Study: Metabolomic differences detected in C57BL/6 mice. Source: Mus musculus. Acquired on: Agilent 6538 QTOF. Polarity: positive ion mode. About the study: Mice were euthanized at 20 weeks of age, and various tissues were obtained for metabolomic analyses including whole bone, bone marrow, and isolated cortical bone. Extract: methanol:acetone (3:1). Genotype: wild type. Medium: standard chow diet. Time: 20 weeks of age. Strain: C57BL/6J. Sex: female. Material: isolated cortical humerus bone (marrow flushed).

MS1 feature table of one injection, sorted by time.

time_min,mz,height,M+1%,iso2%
0.39,259.114,1.6e3,-,-
0.39,311.002,1.6e3,-,-
0.39,172.984,1.4e3,-,-
0.39,355.272,1.4e3,-,-
0.39,387.229,1.4e3,-,-
0.39,296.990,1.4e3,-,-
0.39,1246.756,1.1e3,-,-
0.42,107.070,4.6e3,-,-
0.42,317.116,2.0e3,-,-
0.42,311.923,1.6e3,-,-
0.42,502.931,1.4e3,-,-
0.42,146.093,1.1e3,-,-
0.42,447.283,1.1e3,-,-
0.42,282.973,1.1e3,-,-
0.42,991.787,1.1e3,-,-
0.44,106.955,2.3e3,-,-
0.44,269.991,2.3e3,-,-
0.44,120.078,2.1e3,-,-
0.44,241.039,1.7e3,-,-
0.44,437.183,1.4e3,-,-
0.44,610.910,1.3e3,-,-
0.46,298.022,2.6e3,-,-
0.46,282.277,1.9e3,-,-
0.46,369.252,1.7e3,-,-
0.46,218.103,1.5e3,-,-
0.46,336.944,1.4e3,-,-
0.46,323.152,1.2e3,-,-
0.46,352.890,1.2e3,-,-
0.48,295.087,5.7e3,-,-
0.48,319.145,3.5e3,-,-
0.48,178.154,2.0e3,-,-
0.48,431.060,2.0e3,43,-
0.48,295.936,1.4e3,-,-
0.48,297.164,1.4e3,-,-
0.48,276.059,1.3e3,-,-
0.51,160.031,2.7e3,-,-
0.51,349.176,2.3e3,-,-
0.51,515.882,2.1e3,-,-
0.51,128.140,2.0e3,-,-
0.51,259.108,1.9e3,-,-
